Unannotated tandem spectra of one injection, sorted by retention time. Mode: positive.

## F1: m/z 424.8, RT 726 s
strong (>30%): 89.1 133.2 239.4
medium (5-30%): 173.5 177.3 195.3 213.4 227.4 240.4 408.7

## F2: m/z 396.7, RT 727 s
strong (>30%): 85.2 89.1 133.2 239.4 379.7
medium (5-30%): 71.2 173.5 173.5 177.3 380.7

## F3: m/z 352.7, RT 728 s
strong (>30%): 89.1 133.2 195.3 335.6
medium (5-30%): 71.2 85.2 173.5 173.5 177.3 336.6

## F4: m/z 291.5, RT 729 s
strong (>30%): 57.1 71.2 89.1 151.2
medium (5-30%): 85.2 130.2 133.2 173.5 251.3
weak (<5%): 107.2

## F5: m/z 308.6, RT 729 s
strong (>30%): 71.2 85.2 89.1 133.2 137.2 151.2 291.5
medium (5-30%): 59.1 173.5 185.1

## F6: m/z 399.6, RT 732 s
strong (>30%): 173.5
medium (5-30%): 83.2 101.2 129.2 199.3 266.6 296.6 299.5 399.6 399.7

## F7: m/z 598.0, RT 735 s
strong (>30%): 259.4 271.4 273.4
medium (5-30%): 173.5 260.4 272.4 274.4 428.7
weak (<5%): 241.3 440.7

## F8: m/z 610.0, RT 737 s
strong (>30%): 273.4
medium (5-30%): 180.3 241.3 259.4 271.4 274.4
weak (<5%): 260.4 423.6 428.7 440.7

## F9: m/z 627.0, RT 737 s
strong (>30%): 273.4
medium (5-30%): 78.3 173.5 173.5 259.4 271.4 274.4 316.3 610.0
weak (<5%): 191.1

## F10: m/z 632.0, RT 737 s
strong (>30%): 632.0
medium (5-30%): 173.5
weak (<5%): 89.1 133.2 177.3 336.4 459.7 460.7 462.7 564.4

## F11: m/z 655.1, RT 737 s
strong (>30%): 273.4
medium (5-30%): 173.5 180.3 241.3 259.4 271.4 274.4 440.7 610.0
weak (<5%): 611.0

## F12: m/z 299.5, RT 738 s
strong (>30%): 299.5
medium (5-30%): 173.5 173.5 229.3 253.4 257.4 258.5 281.4
weak (<5%): 58.1 271.4

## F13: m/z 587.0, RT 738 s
strong (>30%): 89.1 133.2 415.7
medium (5-30%): 173.5 177.3 231.6 371.6 416.7 570.0 587.0

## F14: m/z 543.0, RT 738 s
strong (>30%): 89.1 133.2 173.5 371.6
medium (5-30%): 130.2 173.5 177.3 327.5 372.6 543.0

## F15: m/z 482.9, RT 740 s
strong (>30%): 89.1 133.2 283.5
medium (5-30%): 173.5 177.3 239.4 284.5 465.8
weak (<5%): 195.3 482.9

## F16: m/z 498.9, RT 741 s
strong (>30%): 89.1 133.2 327.5
medium (5-30%): 173.5 173.5 177.3 283.5 328.5 481.9 498.9

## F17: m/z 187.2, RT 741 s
strong (>30%): 88.1 143.1 173.5 187.3
medium (5-30%): 55.1 83.2 119.1 120.1 142.1 146.1

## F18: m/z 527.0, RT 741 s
strong (>30%): 89.1 133.2 327.5
medium (5-30%): 173.5 177.3 221.4 283.5 328.5 509.9 527.0

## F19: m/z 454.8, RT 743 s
strong (>30%): 89.1 133.2 283.5
medium (5-30%): 173.5 177.3 195.3 239.4 284.5 437.8 454.8

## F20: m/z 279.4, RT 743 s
strong (>30%): 149.2 219.3 279.4
medium (5-30%): 173.5
weak (<5%): 57.1 190.2 201.2 220.3 242.3 279.5

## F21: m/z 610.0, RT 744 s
strong (>30%): 273.4
medium (5-30%): 137.2 152.2 173.5 259.4 271.4 274.4 440.7 610.0
weak (<5%): 355.4

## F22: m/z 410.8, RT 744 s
strong (>30%): 89.1 133.2 239.4
medium (5-30%): 146.8 173.5 177.3 195.3 240.4 393.7
weak (<5%): 87.1

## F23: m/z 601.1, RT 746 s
strong (>30%): 89.1 133.2 173.5 177.3 415.7 601.1
medium (5-30%): 87.1 371.6 416.7 560.1

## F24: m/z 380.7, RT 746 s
strong (>30%): 89.1 195.3
medium (5-30%): 133.2 151.2 173.5 173.5 196.3 259.4 261.7 363.7

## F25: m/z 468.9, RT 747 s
strong (>30%): 89.1 133.2 283.5
medium (5-30%): 130.2 173.5 177.3 239.4 284.5 451.8 468.9

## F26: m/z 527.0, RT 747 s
strong (>30%): 89.1 133.2 327.5
medium (5-30%): 173.5 177.3 221.4 239.4 283.5 328.5 527.0

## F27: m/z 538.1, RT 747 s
strong (>30%): 281.6 282.6 299.6 538.1
medium (5-30%): 173.5 283.6 300.6

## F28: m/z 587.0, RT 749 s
strong (>30%): 89.1 133.2 570.0 587.0
medium (5-30%): 85.2 177.3 243.5 287.5 415.7 571.0

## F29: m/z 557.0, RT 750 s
strong (>30%): 89.1 133.2 371.6
medium (5-30%): 173.5 173.5 177.3 279.4 327.5 372.6 557.0

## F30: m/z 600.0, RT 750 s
strong (>30%): 89.1 133.2 259.4 271.4 273.4 415.7
medium (5-30%): 177.3 272.4 274.4 560.1

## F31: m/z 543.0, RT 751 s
strong (>30%): 89.1 133.2 525.9 543.0
medium (5-30%): 71.2 85.2 173.5 177.3 371.6 526.9

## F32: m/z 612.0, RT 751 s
strong (>30%): 271.4 273.4
medium (5-30%): 241.3 259.4 272.4 274.4 442.7
weak (<5%): 260.4 440.7 443.7

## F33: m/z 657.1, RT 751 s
strong (>30%): 271.4 273.4
medium (5-30%): 173.5 241.3 259.4 274.4 440.7 442.7 612.0 613.0

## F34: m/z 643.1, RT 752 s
strong (>30%): 271.4 273.4
medium (5-30%): 173.5 173.5 259.4 272.4 274.4 442.7 612.0 613.0

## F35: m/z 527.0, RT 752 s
strong (>30%): 89.1 133.2 327.5
medium (5-30%): 134.2 173.5 177.3 227.4 328.5 509.9 527.0

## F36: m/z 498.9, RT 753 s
strong (>30%): 89.1 133.2 481.9
medium (5-30%): 85.2 173.5 177.3 283.5 327.5 482.9 498.9

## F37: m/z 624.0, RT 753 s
strong (>30%): 273.4
medium (5-30%): 89.1 173.5 173.6 241.3 259.4 271.4 274.4 624.0
weak (<5%): 133.2

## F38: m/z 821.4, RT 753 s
strong (>30%): 89.1 133.2 173.5 636.0 821.4
medium (5-30%): 177.3 424.4 555.4 637.0 650.8

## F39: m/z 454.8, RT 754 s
strong (>30%): 89.1 133.2 283.5 437.8
medium (5-30%): 71.2 85.2 177.3 239.4 243.5 438.8

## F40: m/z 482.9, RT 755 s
strong (>30%): 89.1 133.2 283.5
medium (5-30%): 173.5 177.3 227.4 284.5 465.8 482.9
weak (<5%): 195.3

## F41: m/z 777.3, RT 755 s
strong (>30%): 89.1 133.2 177.3 591.9 592.9 777.3
medium (5-30%): 87.1 130.2 134.2 173.5

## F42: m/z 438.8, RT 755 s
strong (>30%): 89.1 133.2 227.4 239.4
medium (5-30%): 130.2 173.5 177.3 240.4 421.8
weak (<5%): 195.3

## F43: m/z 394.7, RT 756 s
strong (>30%): 89.1 133.2 195.3 227.4
medium (5-30%): 151.2 173.5 177.3 196.3 228.4 377.7

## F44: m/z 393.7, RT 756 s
strong (>30%): 89.1 133.2 195.3 227.4
medium (5-30%): 107.2 130.2 151.2 173.5 173.5 322.6

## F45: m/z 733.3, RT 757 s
strong (>30%): 89.1 133.2 547.9 733.3
medium (5-30%): 87.1 130.2 134.2 173.5 177.3 548.9

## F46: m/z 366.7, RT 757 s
strong (>30%): 89.1 133.2 195.3 349.6
medium (5-30%): 71.2 85.2 151.2 173.5 177.3 350.6

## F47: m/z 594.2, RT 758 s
strong (>30%): 309.6 310.6 327.7 594.2
medium (5-30%): 173.5 173.5 311.6 328.7
weak (<5%): 249.2 263.7

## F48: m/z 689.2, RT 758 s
strong (>30%): 89.1 133.2 503.8 504.8
medium (5-30%): 87.1 90.2 134.2 173.5 177.3 505.8

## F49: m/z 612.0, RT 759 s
strong (>30%): 273.4
medium (5-30%): 259.4 271.4 274.4 442.7 612.0
weak (<5%): 173.5 213.3 272.4 440.7

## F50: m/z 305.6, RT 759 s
strong (>30%): 89.1 137.2 151.2
medium (5-30%): 71.2 85.2 130.2 133.2 173.5 173.5 305.6

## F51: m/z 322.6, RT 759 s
strong (>30%): 89.1 133.2 151.2 305.6
medium (5-30%): 71.2 85.2 112.8 173.5 210.4 282.5

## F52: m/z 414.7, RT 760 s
strong (>30%): 173.5 271.4
medium (5-30%): 71.2 89.1 121.2 133.2 165.3 173.5 369.5 397.7

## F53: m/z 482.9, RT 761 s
strong (>30%): 89.1 133.2 173.5 228.5 255.5 256.5 283.5 283.5
medium (5-30%): 177.3 467.8

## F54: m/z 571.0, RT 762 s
strong (>30%): 89.1 133.2 177.3 371.6 571.0
medium (5-30%): 130.2 173.5 173.5 372.6 554.0

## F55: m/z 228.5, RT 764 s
strong (>30%): 119.1 120.1 143.1 164.1 173.5 228.5
medium (5-30%): 102.1 142.1 146.1 187.2

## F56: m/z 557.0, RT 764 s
strong (>30%): 89.1 133.2 371.6
medium (5-30%): 130.2 134.2 177.3 283.5 327.5 372.6 557.0

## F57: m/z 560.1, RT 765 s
strong (>30%): 560.1
medium (5-30%): 89.1 133.2 173.5 373.6 374.6 560.0
weak (<5%): 90.2 134.2 560.0

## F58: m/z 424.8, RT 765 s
strong (>30%): 89.1 133.2 239.4 240.4
medium (5-30%): 90.2 101.2 134.2 177.3 195.3 408.7

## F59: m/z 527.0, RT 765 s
strong (>30%): 89.1 133.2 327.5
medium (5-30%): 130.2 173.5 177.3 283.5 328.5 509.9 527.0

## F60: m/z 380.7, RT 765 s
strong (>30%): 89.1 133.2 195.3
medium (5-30%): 107.2 151.2 173.5 177.3 196.3 363.7
weak (<5%): 71.2

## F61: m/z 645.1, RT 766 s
strong (>30%): 89.1 133.2 177.3 459.7 645.1
medium (5-30%): 87.1 130.2 271.4 273.4 460.7

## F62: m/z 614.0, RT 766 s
strong (>30%): 259.4 271.4 273.4
medium (5-30%): 89.1 133.2 260.4 272.4 274.4 415.7 442.7

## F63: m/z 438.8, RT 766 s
strong (>30%): 89.1 133.2 239.4
medium (5-30%): 173.5 177.3 240.4 253.4 421.8
weak (<5%): 151.2 195.3

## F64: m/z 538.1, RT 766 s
strong (>30%): 281.6 282.6 299.6 538.1
medium (5-30%): 283.6 300.6

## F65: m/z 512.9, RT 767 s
strong (>30%): 89.1 133.2 327.5
medium (5-30%): 130.2 177.3 328.5 512.9
weak (<5%): 134.2 283.5 495.9

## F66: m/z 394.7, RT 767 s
strong (>30%): 89.1 133.2 195.3
medium (5-30%): 71.2 151.2 163.3 173.5 196.3 209.3 377.7

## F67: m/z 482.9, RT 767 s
strong (>30%): 89.1 133.2 283.5
medium (5-30%): 130.2 177.3 195.3 284.5 465.8 482.9
weak (<5%): 239.4

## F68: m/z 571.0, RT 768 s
strong (>30%): 89.1 133.2 371.6
medium (5-30%): 134.2 177.3 221.4 372.6 554.0 555.0 571.0

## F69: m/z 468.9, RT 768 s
strong (>30%): 89.1 133.2 283.5
medium (5-30%): 130.2 177.3 284.5 468.9
weak (<5%): 195.3 239.4 451.8

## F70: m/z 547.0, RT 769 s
strong (>30%): 173.5 547.0
medium (5-30%): 173.5 529.0
weak (<5%): 217.8 305.4 330.3 343.6 411.4 530.0

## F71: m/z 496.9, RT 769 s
strong (>30%): 89.1 133.2 283.5
medium (5-30%): 173.5 177.3 284.5 479.9 496.9
weak (<5%): 130.2 173.5

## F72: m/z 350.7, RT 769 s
strong (>30%): 89.1 151.2
medium (5-30%): 71.2 85.2 101.2 133.2 137.2 152.3 173.5 333.6

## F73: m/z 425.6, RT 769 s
strong (>30%): 89.1 133.2 239.4 240.4 425.6
medium (5-30%): 90.2 130.2 134.2 177.3 384.5

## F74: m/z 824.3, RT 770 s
strong (>30%): 824.3
medium (5-30%): 173.5 487.6 599.9 600.9 712.1 713.1
weak (<5%): 91.6 91.6 91.7

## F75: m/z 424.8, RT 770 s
strong (>30%): 89.1 133.2 239.4
medium (5-30%): 177.3 240.4
weak (<5%): 130.2 151.2 195.3 327.4 383.5

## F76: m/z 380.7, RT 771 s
strong (>30%): 89.1 195.3
medium (5-30%): 133.2 151.2 177.3 196.3
weak (<5%): 107.2 130.2

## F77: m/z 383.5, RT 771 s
strong (>30%): 327.4 383.5
medium (5-30%): 89.1 90.2 173.5 177.3 233.4 328.4 383.6 383.7

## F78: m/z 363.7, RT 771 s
strong (>30%): 89.1 133.2 195.3
medium (5-30%): 107.2 130.2 151.2 173.5 177.3 196.3 363.6

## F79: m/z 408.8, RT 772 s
strong (>30%): 89.1 133.2 195.3
medium (5-30%): 151.2 173.5 177.3 196.3 197.4 239.4 240.4

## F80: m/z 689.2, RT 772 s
strong (>30%): 89.1 133.2 672.2 689.2
medium (5-30%): 85.2 87.1 130.2 177.3 503.8 673.2

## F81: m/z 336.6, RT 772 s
strong (>30%): 89.1 151.2
medium (5-30%): 71.2 73.1 133.2
weak (<5%): 85.2 107.2 130.2 152.3 173.5

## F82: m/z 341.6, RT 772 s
strong (>30%): 341.6
medium (5-30%): 86.1 341.7
weak (<5%): 79.0 146.9 146.9 173.5 296.6 301.4 341.6

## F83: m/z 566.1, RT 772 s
strong (>30%): 282.6 299.6 309.6 310.6 566.1
medium (5-30%): 281.6 283.6 300.6 311.6 327.7

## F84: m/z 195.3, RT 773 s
strong (>30%): 89.1 133.2
medium (5-30%): 73.0 114.1 138.2 146.8 157.7 173.5 195.3 195.3

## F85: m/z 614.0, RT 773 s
strong (>30%): 89.1 133.2 273.4 415.7
medium (5-30%): 177.3 259.4 271.4 274.4 598.1 614.0

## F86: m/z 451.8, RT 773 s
strong (>30%): 89.1 133.2 239.4
medium (5-30%): 163.3 173.5 173.5 177.3 283.5 317.5 343.6

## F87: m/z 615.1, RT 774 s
strong (>30%): 89.1 133.2 415.7 615.1
medium (5-30%): 87.1 173.5 177.3 273.4 274.4 416.7

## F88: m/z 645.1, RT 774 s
strong (>30%): 89.1 133.2 459.7 628.1 645.1
medium (5-30%): 85.2 130.2 177.3 257.5 629.1

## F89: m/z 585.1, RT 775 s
strong (>30%): 89.1 133.2 177.3 255.5 371.6
medium (5-30%): 173.5 197.4 372.6 568.0 585.1

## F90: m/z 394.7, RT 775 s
strong (>30%): 89.1 133.2 195.3 196.3
medium (5-30%): 71.2 90.2 134.2 173.5 378.7 379.7

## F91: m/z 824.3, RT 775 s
strong (>30%): 824.3
medium (5-30%): 173.5 487.6 599.9 600.9 712.1 713.1
weak (<5%): 91.6 91.7 437.7

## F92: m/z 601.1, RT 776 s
strong (>30%): 89.1 133.2 415.7 584.0 601.1
medium (5-30%): 85.2 177.3 257.5 416.7 585.0

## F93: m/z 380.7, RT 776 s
strong (>30%): 89.1 133.2 195.3
medium (5-30%): 151.2 177.3 196.3
weak (<5%): 107.2 130.2 363.7

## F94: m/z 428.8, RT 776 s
strong (>30%): 319.6 336.7
medium (5-30%): 81.2 95.2 97.2 109.2 301.6 309.6 337.7 354.7

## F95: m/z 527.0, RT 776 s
strong (>30%): 89.1 133.2 327.5
medium (5-30%): 130.2 177.3 328.5 509.9 510.9 527.0
weak (<5%): 85.2

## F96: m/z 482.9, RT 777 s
strong (>30%): 89.1 133.2 283.5
medium (5-30%): 71.2 177.3 195.3 284.5 465.8 482.9
weak (<5%): 466.8

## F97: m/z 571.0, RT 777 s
strong (>30%): 89.1 133.2 371.6
medium (5-30%): 130.2 177.3 283.5 372.6 554.0 555.0 571.0

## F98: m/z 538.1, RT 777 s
strong (>30%): 281.6 282.6 299.6 538.1
medium (5-30%): 283.6 300.6
weak (<5%): 173.5

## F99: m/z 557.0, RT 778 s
strong (>30%): 89.1 133.2 371.6 540.0 557.0
medium (5-30%): 85.2 130.2 177.3 257.5 541.0

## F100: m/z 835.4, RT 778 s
strong (>30%): 89.1 133.2 173.5 177.3 313.6 636.0 637.0 835.4
medium (5-30%): 173.5 335.6

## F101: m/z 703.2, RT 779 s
strong (>30%): 89.1 133.2 503.8 703.2
medium (5-30%): 87.1 130.2 131.2 173.5 177.3 504.8

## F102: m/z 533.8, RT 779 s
strong (>30%): 131.2 149.2 173.5 173.5 202.2 263.5 270.8 285.1 361.9 471.8

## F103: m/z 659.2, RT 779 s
strong (>30%): 89.1 133.2 177.3 459.7 659.2
medium (5-30%): 87.1 130.2 173.5 460.7 642.1

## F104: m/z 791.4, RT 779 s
strong (>30%): 89.1 133.2 177.3 591.9 791.4
medium (5-30%): 87.1 173.5 221.4 309.5 592.9

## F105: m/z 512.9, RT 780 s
strong (>30%): 89.1 133.2 327.5 495.9
medium (5-30%): 71.2 85.2 177.3 328.5 496.9 512.9

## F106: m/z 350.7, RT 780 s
strong (>30%): 71.2 89.1 151.2 333.6
medium (5-30%): 85.2 133.2 334.6
weak (<5%): 107.2 152.3 350.6

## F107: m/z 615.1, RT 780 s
strong (>30%): 89.1 133.2 415.7 615.1
medium (5-30%): 87.1 130.2 177.3 221.4 416.7 598.1

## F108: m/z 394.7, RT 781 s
strong (>30%): 89.1 133.2 195.3
medium (5-30%): 71.2 85.2 151.2 177.3 196.3 251.3 377.7

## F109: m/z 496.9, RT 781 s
strong (>30%): 89.1 133.2 283.5
medium (5-30%): 177.3 239.4 255.5 284.5 496.9
weak (<5%): 297.4 479.9

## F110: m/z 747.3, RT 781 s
strong (>30%): 89.1 133.2 177.3 547.9 747.3
medium (5-30%): 87.1 130.2 134.2 221.4 548.9

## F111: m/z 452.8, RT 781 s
strong (>30%): 89.1 133.2 239.4
medium (5-30%): 163.3 177.3 195.3 240.4 435.8
weak (<5%): 173.5 317.5

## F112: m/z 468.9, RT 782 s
strong (>30%): 89.1 133.2 283.5 451.8
medium (5-30%): 71.2 85.2 177.3 257.5 452.8 468.9

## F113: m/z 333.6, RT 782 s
strong (>30%): 89.1 251.3
medium (5-30%): 71.2 85.2 133.2 151.2 252.3
weak (<5%): 95.1 153.2 173.5

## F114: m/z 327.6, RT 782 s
strong (>30%): 71.1 72.1 89.2 282.6
medium (5-30%): 299.6 327.6 327.7
weak (<5%): 95.2 264.2 283.6

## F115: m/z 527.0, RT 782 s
strong (>30%): 89.1 133.2 327.5
medium (5-30%): 130.2 177.3 283.5 328.5 509.9 527.0
weak (<5%): 134.2

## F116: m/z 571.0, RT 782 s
strong (>30%): 89.1 133.2 371.6 571.0
medium (5-30%): 134.2 177.3 283.5 372.6 554.0
weak (<5%): 327.5

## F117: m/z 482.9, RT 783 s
strong (>30%): 89.1 133.2 283.5
medium (5-30%): 130.2 177.3 284.5 465.8 482.9
weak (<5%): 195.3 239.4

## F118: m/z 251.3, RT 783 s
strong (>30%): 59.1 95.1 251.3
medium (5-30%): 77.1 105.1 152.2 153.2 173.5 175.2 233.3

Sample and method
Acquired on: Orbitrap ID-X
Preparation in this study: Solid-phase extraction (PPL) of marine DOM and algal extracts; LC-MS/MS on Orbitrap ID-X, positive mode, data-dependent MS2.
Sample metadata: run type: pooled QC; method: Orbitrap ID-X, positive mode, MS2
Project: DOM Interlab-LCMS 2021 - lab13
